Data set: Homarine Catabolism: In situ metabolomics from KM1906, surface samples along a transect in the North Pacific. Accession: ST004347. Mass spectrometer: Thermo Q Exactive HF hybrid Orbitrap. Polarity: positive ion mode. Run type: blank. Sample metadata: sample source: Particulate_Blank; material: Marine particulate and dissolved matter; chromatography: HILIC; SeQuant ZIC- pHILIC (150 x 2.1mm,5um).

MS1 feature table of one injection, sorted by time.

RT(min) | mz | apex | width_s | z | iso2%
8.48 | 226.107 | 3.8e4 | 97 | - | -
8.48 | 89.035 | 2.7e4 | 73 | - | -
8.48 | 83.038 | 2.6e4 | 5 | - | -
8.48 | 145.001 | 2.5e4 | 47 | - | -
8.50 | 156.038 | 8.7e4 | 14 | - | -
8.50 | 284.295 | 3.7e4 | 28 | - | -
8.50 | 309.101 | 2.6e4 | 13 | - | -
8.50 | 200.994 | 2.4e4 | 23 | - | -
8.51 | 313.176 | 2.3e4 | 28 | - | -
8.53 | 262.144 | 3.5e4 | 30 | - | -
8.53 | 193.134 | 2.7e4 | 31 | - | -
8.53 | 153.077 | 2.5e4 | 26 | - | -
8.54 | 187.144 | 3.4e4 | 88 | - | -
8.54 | 171.138 | 3.2e4 | 90 | - | -
8.54 | 186.060 | 2.6e4 | 4 | - | -
8.54 | 65.027 | 2.5e4 | 7 | - | -
8.54 | 125.082 | 2.5e4 | 7 | - | -
8.56 | 155.118 | 2.5e4 | 22 | - | -
8.56 | 144.102 | 2.5e4 | 30 | - | -
8.57 | 98.091 | 5.8e4 | 7 | - | -
8.57 | 384.358 | 3.0e4 | 21 | - | -
8.57 | 182.153 | 2.7e4 | 10 | - | -
8.57 | 117.114 | 2.7e4 | 11 | - | -
8.57 | 169.122 | 2.6e4 | 26 | - | -
8.57 | 126.066 | 2.5e4 | 7 | - | -
8.57 | 97.065 | 2.4e4 | 15 | - | -
8.57 | 154.086 | 2.3e4 | 18 | - | -
8.59 | 176.139 | 3.1e4 | 12 | - | -
8.59 | 431.384 | 3.1e4 | 8 | - | -
8.59 | 236.074 | 2.4e4 | 22 | - | -
8.59 | 355.368 | 2.3e4 | 20 | - | -
8.59 | 183.102 | 2.3e4 | 9 | - | -
8.61 | 128.107 | 2.8e4 | 21 | - | -
8.64 | 191.111 | 6.8e4 | 21 | - | -
8.64 | 200.962 | 6.4e4 | 58 | - | -
8.64 | 143.154 | 5.7e4 | 145 | - | -
8.64 | 216.095 | 3.7e4 | 5 | - | -
8.64 | 296.882 | 2.8e4 | 41 | - | -
8.67 | 198.965 | 7.2e4 | 57 | - | -
8.68 | 158.118 | 2.9e4 | 30 | - | -
8.68 | 314.147 | 2.6e4 | 13 | - | -
8.70 | 129.102 | 5.9e4 | 18 | - | -
8.70 | 211.096 | 2.9e4 | 6 | - | -
8.73 | 167.047 | 2.8e4 | 16 | - | -
8.73 | 160.097 | 2.7e4 | 12 | - | -
8.73 | 202.144 | 2.7e4 | 22 | - | -
8.73 | 148.112 | 2.5e4 | 7 | - | -
8.74 | 127.050 | 4.5e4 | 26 | - | -
8.74 | 120.056 | 4.3e4 | 14 | - | -
8.74 | 123.055 | 3.4e4 | 27 | - | -
8.74 | 84.056 | 3.3e4 | 12 | - | -
8.74 | 100.040 | 3.1e4 | 46 | - | -
8.74 | 216.095 | 3.1e4 | 5 | - | -
8.74 | 205.040 | 3.1e4 | 43 | - | -
8.74 | 193.159 | 2.6e4 | 8 | - | -
8.76 | 96.056 | 4.5e4 | 10 | - | -
8.76 | 85.051 | 4.2e4 | 13 | - | -
8.76 | 105.034 | 3.5e4 | 87 | - | -
8.76 | 107.061 | 2.5e4 | 12 | - | -
8.77 | 292.888 | 3.1e4 | 37 | - | -
8.77 | 159.022 | 2.8e4 | 12 | - | -
8.77 | 125.082 | 2.6e4 | 12 | - | -
8.77 | 186.185 | 2.3e4 | 8 | - | -
8.80 | 97.017 | 5.8e4 | 138 | - | -
8.82 | 105.045 | 5.5e4 | 46 | - | -
8.82 | 133.968 | 2.7e4 | 20 | - | -
8.82 | 84.081 | 2.4e4 | 19 | - | -
8.82 | 291.934 | 2.3e4 | 6 | - | -
8.83 | 95.019 | 4.1e4 | 51 | - | -
8.83 | 193.002 | 2.6e4 | 29 | - | -
8.83 | 168.158 | 2.5e4 | 21 | - | -
8.86 | 366.549 | 2.5e4 | 6 | - | -
8.88 | 284.295 | 2.7e4 | 5 | - | -
8.89 | 95.050 | 7.1e4 | 27 | - | -
8.89 | 391.960 | 6.5e4 | 38 | - | -
8.89 | 213.094 | 3.4e4 | 13 | - | -
8.89 | 314.147 | 2.5e4 | 15 | - | -
8.89 | 172.152 | 2.3e4 | 6 | - | -
8.92 | 99.980 | 5.1e4 | 41 | - | -
8.92 | 160.018 | 2.7e4 | 10 | - | -
8.94 | 182.081 | 3.6e4 | 12 | - | -
8.94 | 502.016 | 3.0e4 | 8 | - | -
8.94 | 252.904 | 2.9e4 | 16 | - | -
8.94 | 198.149 | 2.6e4 | 11 | - | -
8.94 | 157.170 | 2.6e4 | 22 | - | -
8.94 | 170.118 | 2.6e4 | 16 | - | -
8.94 | 363.553 | 2.6e4 | 6 | - | -
8.96 | 182.118 | 2.8e4 | 27 | - | -
8.96 | 171.138 | 2.6e4 | 18 | - | -
8.96 | 103.087 | 2.5e4 | 6 | - | -
8.96 | 327.078 | 2.3e4 | 5 | - | -
8.97 | 169.093 | 3.8e4 | 10 | - | -
8.97 | 157.939 | 3.4e4 | 57 | - | -
8.97 | 354.089 | 2.7e4 | 9 | - | -
8.97 | 199.014 | 2.7e4 | 51 | - | -
8.99 | 419.316 | 3.1e4 | 11 | - | -
8.99 | 178.986 | 2.5e4 | 20 | - | -
8.99 | 181.031 | 2.4e4 | 7 | - | -
9.00 | 216.095 | 5.0e4 | 25 | - | -
9.00 | 142.004 | 3.4e4 | 71 | - | -
9.00 | 199.053 | 2.8e4 | 16 | - | -
9.02 | 142.080 | 6.1e4 | 5 | - | -
9.02 | 284.134 | 2.9e4 | 11 | - | -
9.03 | 155.081 | 4.4e4 | 16 | - | -
9.03 | 470.558 | 4.0e4 | 19 | - | -
9.03 | 203.139 | 2.4e4 | 8 | - | -
9.05 | 236.113 | 4.7e4 | 42 | - | -
9.05 | 293.931 | 3.9e4 | 16 | - | -
9.05 | 159.936 | 3.3e4 | 49 | - | -
9.05 | 292.888 | 3.0e4 | 9 | - | -
9.05 | 341.008 | 2.3e4 | 5 | - | -
9.06 | 227.250 | 4.0e4 | 31 | - | -
9.06 | 113.035 | 2.9e4 | 19 | - | -
9.06 | 186.971 | 2.8e4 | 19 | - | -
9.08 | 157.987 | 2.8e4 | 33 | - | -
9.08 | 174.011 | 2.7e4 | 8 | - | -
9.08 | 168.158 | 2.6e4 | 12 | - | -
9.09 | 708.074 | 6.4e4 | 19 | - | -
9.09 | 312.987 | 4.4e4 | 30 | - | -
9.09 | 657.069 | 3.1e4 | 8 | - | -
9.09 | 715.565 | 2.8e4 | 10 | - | -
9.11 | 724.013 | 4.0e4 | 23 | - | -
9.12 | 312.547 | 8.0e4 | 17 | - | -
9.12 | 195.088 | 6.9e4 | 12 | - | -
9.12 | 341.045 | 6.6e4 | 11 | - | -
9.12 | 449.049 | 5.0e4 | 26 | - | -
9.12 | 554.536 | 2.8e4 | 5 | - | -
9.12 | 219.047 | 2.6e4 | 6 | - | -
9.12 | 269.976 | 2.4e4 | 9 | - | -
9.14 | 420.550 | 9.0e4 | 15 | - | -
9.14 | 287.932 | 6.8e4 | 41 | - | -
9.14 | 712.568 | 6.0e4 | 12 | - | -
9.14 | 337.051 | 6.0e4 | 12 | - | -
9.14 | 443.058 | 5.1e4 | 20 | - | -
9.14 | 504.013 | 4.4e4 | 12 | - | -
9.14 | 120.096 | 4.3e4 | 11 | - | -
9.14 | 524.561 | 3.4e4 | 14 | - | -
9.14 | 199.127 | 2.9e4 | 7 | - | -
9.14 | 184.967 | 2.9e4 | 11 | - | -
9.14 | 75.097 | 2.5e4 | 10 | - | -
9.15 | 156.978 | 1.0e5 | 39 | - | -
9.15 | 76.103 | 1.0e5 | 15 | - | -
9.15 | 722.017 | 8.0e4 | 26 | - | -
9.15 | 71.038 | 7.1e4 | 20 | - | -
9.15 | 713.568 | 6.8e4 | 9 | - | -
9.15 | 472.556 | 6.3e4 | 11 | - | -
9.15 | 471.557 | 6.3e4 | 20 | - | -
9.15 | 416.556 | 5.9e4 | 18 | - | -
9.15 | 181.986 | 5.5e4 | 26 | - | -
9.15 | 345.003 | 5.0e4 | 17 | - | -
9.15 | 128.983 | 3.6e4 | 10 | - | -
9.15 | 394.048 | 3.4e4 | 19 | - | -
9.15 | 185.981 | 2.9e4 | 20 | - | -
9.17 | 720.019 | 1.0e5 | 37 | - | -
9.17 | 289.041 | 8.5e4 | 16 | - | -
9.17 | 557.053 | 7.7e4 | 14 | 1 | -
9.17 | 552.560 | 7.4e4 | 6 | - | -
9.17 | 183.983 | 6.6e4 | 33 | - | -
9.17 | 711.570 | 5.0e4 | 10 | - | -
9.17 | 170.010 | 4.8e4 | 15 | - | -
9.17 | 88.064 | 3.9e4 | 22 | - | -
9.17 | 270.148 | 3.8e4 | 17 | - | -
9.17 | 580.559 | 3.6e4 | 7 | - | -
9.17 | 716.563 | 3.6e4 | 8 | - | -
9.17 | 578.562 | 3.1e4 | 7 | - | -
9.17 | 160.018 | 2.8e4 | 12 | - | -
9.17 | 82.053 | 2.7e4 | 19 | - | -
9.17 | 536.165 | 2.6e4 | 8 | - | -
9.17 | 183.996 | 2.4e4 | 12 | - | -
9.18 | 364.552 | 8.8e4 | 8 | - | -
9.18 | 205.986 | 7.8e4 | 30 | - | -
9.18 | 551.560 | 7.1e4 | 9 | - | -
9.18 | 421.549 | 6.7e4 | 11 | 1 | -
9.18 | 527.556 | 5.2e4 | 7 | - | -
9.18 | 654.072 | 5.0e4 | 13 | - | -
9.18 | 232.044 | 4.6e4 | 10 | - | -
9.18 | 133.968 | 4.2e4 | 16 | - | -
9.18 | 722.051 | 3.3e4 | 11 | - | -
9.18 | 314.544 | 2.5e4 | 7 | - | -
9.18 | 234.041 | 2.4e4 | 11 | - | -
9.18 | 710.572 | 2.4e4 | 7 | - | -
9.20 | 207.984 | 9.5e4 | 23 | - | -
9.20 | 452.045 | 7.9e4 | 16 | - | -
9.20 | 714.028 | 7.9e4 | 30 | - | -
9.20 | 549.065 | 7.6e4 | 15 | - | -
9.20 | 714.565 | 7.4e4 | 7 | - | -
9.20 | 153.984 | 7.4e4 | 32 | - | -
9.20 | 310.550 | 6.9e4 | 10 | - | -
9.20 | 311.549 | 6.1e4 | 9 | - | -
9.20 | 473.554 | 5.8e4 | 11 | - | -
9.20 | 525.558 | 4.5e4 | 12 | - | -
9.20 | 363.553 | 4.4e4 | 13 | - | -
9.20 | 367.547 | 4.4e4 | 15 | - | -
9.20 | 172.007 | 4.0e4 | 27 | - | -
9.20 | 209.981 | 3.7e4 | 32 | - | -
9.20 | 293.931 | 3.0e4 | 8 | - | -
9.20 | 202.959 | 2.5e4 | 8 | - | -
9.21 | 211.984 | 8.6e4 | 44 | - | -
9.21 | 365.550 | 8.5e4 | 10 | - | -
9.21 | 397.044 | 7.9e4 | 20 | - | -
9.21 | 366.549 | 7.7e4 | 14 | - | -
9.21 | 554.557 | 6.0e4 | 13 | 1 | -
9.21 | 553.558 | 5.7e4 | 11 | - | -
9.21 | 666.055 | 5.4e4 | 23 | - | -
9.21 | 168.954 | 5.3e4 | 25 | - | -
9.21 | 343.006 | 5.1e4 | 32 | - | -
9.21 | 313.545 | 4.7e4 | 9 | - | -
9.21 | 550.562 | 4.5e4 | 5 | - | -
9.21 | 227.246 | 4.4e4 | 17 | - | -
9.21 | 548.066 | 4.0e4 | 16 | - | -
9.21 | 474.552 | 3.9e4 | 17 | - | -
9.21 | 132.984 | 3.5e4 | 22 | - | -
9.21 | 174.011 | 2.9e4 | 7 | - | -
9.21 | 506.009 | 2.6e4 | 5 | - | -
9.21 | 73.035 | 2.4e4 | 10 | - | -
9.21 | 181.999 | 2.3e4 | 8 | - | -
9.23 | 289.929 | 9.6e4 | 49 | 1 | 64
9.23 | 392.051 | 6.8e4 | 13 | - | -
9.23 | 174.988 | 4.9e4 | 43 | - | -
9.23 | 230.047 | 3.7e4 | 32 | - | -
9.23 | 219.960 | 3.4e4 | 28 | - | -
9.24 | 89.060 | 3.4e4 | 36 | - | -
9.24 | 250.907 | 3.2e4 | 33 | - | -
9.24 | 425.267 | 2.7e4 | 19 | - | -
9.26 | 170.958 | 8.0e4 | 41 | - | -
9.26 | 178.986 | 3.0e4 | 19 | - | -
9.26 | 186.185 | 2.6e4 | 7 | - | -
9.27 | 174.995 | 9.7e4 | 43 | - | -
9.27 | 117.955 | 6.8e4 | 44 | - | -
9.27 | 416.216 | 2.4e4 | 10 | - | -
9.29 | 159.936 | 2.5e4 | 9 | - | -
9.29 | 314.147 | 2.3e4 | 15 | - | -
9.30 | 161.014 | 8.0e4 | 68 | - | -
9.30 | 294.885 | 4.8e4 | 23 | - | -
9.30 | 203.043 | 3.6e4 | 10 | - | -
9.30 | 157.938 | 3.4e4 | 6 | - | -
9.30 | 252.904 | 3.3e4 | 9 | - | -
9.30 | 366.373 | 2.7e4 | 15 | - | -
9.30 | 157.987 | 2.4e4 | 5 | - | -
9.32 | 244.118 | 5.9e4 | 43 | - | -
9.32 | 186.028 | 4.8e4 | 9 | - | -
9.32 | 419.315 | 3.4e4 | 59 | - | -
9.32 | 292.887 | 3.3e4 | 8 | - | -
9.32 | 145.001 | 3.3e4 | 19 | - | -
9.32 | 258.206 | 3.0e4 | 62 | - | -
9.32 | 257.990 | 2.8e4 | 5 | - | -
9.32 | 113.035 | 2.7e4 | 6 | - | -
9.32 | 153.091 | 2.5e4 | 41 | - | -
9.32 | 680.481 | 2.5e4 | 16 | - | -
9.32 | 227.183 | 2.4e4 | 21 | - | -
9.32 | 259.987 | 2.3e4 | 5 | - | -
9.33 | 117.991 | 3.1e4 | 32 | - | -
9.33 | 373.095 | 3.0e4 | 21 | - | -
9.35 | 198.997 | 5.6e4 | 8 | - | -
9.35 | 200.994 | 3.5e4 | 10 | - | -
9.35 | 284.295 | 2.8e4 | 21 | - | -
9.37 | 123.055 | 3.2e4 | 11 | - | -
9.37 | 388.211 | 2.3e4 | 8 | - | -
9.40 | 234.077 | 8.6e4 | 49 | - | -
9.40 | 383.400 | 8.5e4 | 62 | 1 | -
9.40 | 396.395 | 3.2e4 | 12 | - | -
9.40 | 191.164 | 2.5e4 | 9 | - | -
9.40 | 342.107 | 2.3e4 | 8 | - | -
9.41 | 272.970 | 7.5e4 | 117 | - | -
9.41 | 98.985 | 3.3e4 | 51 | - | -
9.41 | 270.148 | 2.9e4 | 9 | - | -
9.43 | 198.113 | 4.9e4 | 74 | - | -
9.43 | 199.127 | 3.3e4 | 17 | - | -
9.43 | 127.087 | 2.7e4 | 40 | - | -
9.43 | 230.085 | 2.3e4 | 11 | - | -
9.44 | 95.050 | 9.7e4 | 40 | - | -
9.44 | 399.109 | 5.4e4 | 48 | - | -
9.44 | 216.095 | 4.5e4 | 15 | - | -
9.44 | 369.135 | 3.7e4 | 75 | - | -
9.44 | 198.185 | 3.7e4 | 41 | - | -
9.44 | 91.543 | 3.3e4 | 17 | - | -
9.44 | 126.066 | 2.8e4 | 35 | - | -
9.44 | 87.056 | 2.7e4 | 41 | - | -
9.44 | 85.051 | 2.7e4 | 28 | - | -
9.46 | 60.058 | 9.0e4 | 82 | - | -
9.46 | 355.934 | 6.5e4 | 25 | - | -
9.46 | 289.248 | 3.5e4 | 55 | - | -
9.46 | 294.206 | 2.7e4 | 20 | - | -
9.46 | 180.102 | 2.6e4 | 52 | - | -
9.46 | 708.513 | 2.6e4 | 7 | - | -
9.46 | 61.048 | 2.5e4 | 45 | - | -
9.46 | 113.071 | 2.4e4 | 24 | - | -
9.47 | 112.087 | 3.5e4 | 58 | - | -
9.47 | 436.342 | 3.2e4 | 37 | - | -
9.47 | 63.064 | 2.6e4 | 36 | - | -
9.47 | 230.175 | 2.5e4 | 76 | - | -
9.49 | 184.181 | 5.3e4 | 47 | - | -
9.49 | 226.108 | 5.2e4 | 29 | - | -
9.49 | 112.051 | 4.6e4 | 83 | - | -
9.49 | 371.327 | 2.3e4 | 37 | - | -
9.50 | 221.023 | 2.3e4 | 10 | - | -
9.52 | 84.056 | 2.5e4 | 30 | - | -
9.52 | 250.051 | 2.5e4 | 9 | - | -
9.53 | 104.037 | 2.6e4 | 30 | - | -
9.53 | 106.053 | 2.6e4 | 52 | - | -
9.53 | 205.086 | 2.5e4 | 24 | - | -
9.53 | 208.170 | 2.3e4 | 27 | - | -
9.55 | 227.212 | 3.3e4 | 131 | - | -
9.56 | 336.123 | 2.8e4 | 44 | - | -
9.56 | 172.152 | 2.5e4 | 44 | - | -
9.56 | 147.080 | 2.3e4 | 13 | - | -
9.58 | 275.091 | 8.7e4 | 59 | - | -
9.58 | 198.149 | 2.7e4 | 37 | - | -
9.58 | 128.954 | 2.5e4 | 49 | - | -
9.58 | 171.959 | 2.4e4 | 28 | - | -
9.59 | 332.186 | 2.5e4 | 40 | - | -
9.61 | 89.108 | 7.2e4 | 92 | - | -
9.61 | 121.029 | 2.7e4 | 13 | - | -
9.61 | 166.086 | 2.6e4 | 18 | - | -
9.64 | 67.042 | 4.6e4 | 164 | - | -
9.64 | 227.245 | 3.4e4 | 29 | - | -
9.64 | 105.034 | 3.3e4 | 98 | - | -
9.64 | 156.991 | 3.2e4 | 32 | - | -
9.64 | 186.185 | 2.8e4 | 17 | - | -
9.66 | 83.038 | 3.6e4 | 24 | - | -
9.66 | 187.126 | 2.9e4 | 22 | - | -
9.66 | 185.173 | 2.7e4 | 8 | - | -
9.67 | 151.062 | 6.8e4 | 16 | - | -
9.67 | 158.165 | 4.7e4 | 55 | - | -
9.67 | 145.986 | 3.1e4 | 37 | - | -
9.67 | 355.368 | 2.6e4 | 6 | - | -
9.67 | 210.076 | 2.5e4 | 6 | - | -
9.69 | 342.107 | 2.5e4 | 11 | - | -
9.70 | 431.385 | 3.3e4 | 33 | - | -
9.70 | 444.380 | 2.5e4 | 16 | - | -
9.70 | 388.212 | 2.5e4 | 12 | - | -
9.70 | 260.151 | 2.5e4 | 25 | - | -
9.70 | 245.194 | 2.5e4 | 32 | - | -
9.70 | 165.051 | 2.4e4 | 34 | - | -
9.72 | 185.077 | 3.3e4 | 41 | - | -
9.72 | 182.118 | 3.2e4 | 65 | - | -
9.72 | 270.148 | 3.2e4 | 20 | - | -
9.72 | 138.066 | 2.3e4 | 32 | - | -
9.73 | 135.102 | 3.5e4 | 29 | - | -
9.75 | 151.097 | 2.7e4 | 92 | - | -
9.78 | 101.108 | 4.0e4 | 38 | - | -
9.78 | 317.941 | 3.3e4 | 16 | - | -
9.78 | 340.268 | 3.1e4 | 43 | - | -
9.78 | 284.295 | 2.6e4 | 15 | - | -
9.79 | 316.188 | 2.8e4 | 41 | - | -
9.79 | 230.085 | 2.4e4 | 27 | - | -
9.81 | 227.183 | 2.5e4 | 58 | - | -
9.81 | 117.066 | 2.4e4 | 34 | - | -
9.82 | 358.201 | 3.6e4 | 149 | - | -
9.82 | 227.175 | 2.4e4 | 57 | - | -
9.82 | 181.048 | 2.4e4 | 19 | - | -
9.82 | 128.057 | 2.3e4 | 9 | - | -
9.84 | 124.004 | 4.7e4 | 26 | - | -
9.84 | 261.121 | 2.8e4 | 28 | - | -
9.84 | 166.050 | 2.5e4 | 50 | - | -
9.84 | 144.052 | 2.3e4 | 20 | - | -
9.85 | 280.992 | 2.7e4 | 58 | - | -
9.87 | 130.047 | 9.2e4 | 14 | - | -
9.88 | 216.095 | 3.6e4 | 13 | - | -
9.88 | 213.094 | 2.5e4 | 62 | - | -
9.90 | 72.045 | 2.7e4 | 8 | - | -
9.90 | 277.088 | 2.4e4 | 10 | - | -
9.90 | 420.332 | 2.3e4 | 18 | - | -
9.91 | 148.106 | 8.1e4 | 12 | - | -
9.91 | 242.223 | 3.0e4 | 72 | - | -
9.91 | 155.107 | 2.5e4 | 16 | - | -
9.93 | 146.118 | 6.7e4 | 13 | - | -
9.93 | 125.096 | 2.4e4 | 37 | - | -
9.93 | 160.133 | 2.4e4 | 7 | - | -
9.95 | 129.066 | 3.7e4 | 16 | - | -
9.95 | 212.165 | 2.9e4 | 70 | - | -
9.95 | 208.170 | 2.5e4 | 22 | - | -
9.95 | 209.154 | 2.3e4 | 19 | - | -
9.96 | 176.139 | 3.4e4 | 49 | - | -
9.96 | 120.066 | 3.0e4 | 24 | - | -
9.98 | 89.072 | 4.7e4 | 179 | - | -
10.02 | 366.373 | 2.9e4 | 28 | - | -
10.02 | 314.147 | 2.9e4 | 44 | - | -
10.02 | 201.018 | 2.5e4 | 52 | - | -
10.04 | 204.053 | 8.5e4 | 51 | - | -
10.04 | 193.002 | 3.7e4 | 91 | - | -
10.04 | 141.006 | 2.9e4 | 38 | - | -
10.04 | 384.358 | 2.5e4 | 43 | - | -
10.04 | 185.026 | 2.3e4 | 11 | - | -
10.04 | 97.065 | 2.3e4 | 36 | - | -
10.05 | 130.933 | 2.6e4 | 19 | - | -
10.05 | 72.045 | 2.4e4 | 12 | - | -
10.08 | 142.080 | 3.8e4 | 17 | - | -
10.08 | 188.128 | 2.3e4 | 26 | - | -
10.08 | 110.060 | 2.3e4 | 25 | - | -
10.10 | 680.480 | 2.6e4 | 20 | - | -
10.13 | 396.395 | 2.7e4 | 33 | - | -
10.14 | 157.170 | 3.1e4 | 38 | - | -
10.14 | 191.111 | 2.4e4 | 20 | - | -
10.16 | 106.053 | 2.4e4 | 8 | - | -
10.17 | 120.972 | 3.6e4 | 9 | - | -
10.17 | 357.099 | 3.6e4 | 58 | - | -
10.17 | 165.051 | 2.9e4 | 16 | - | -
10.17 | 252.144 | 2.3e4 | 32 | - | -
10.19 | 382.130 | 9.8e4 | 205 | - | -
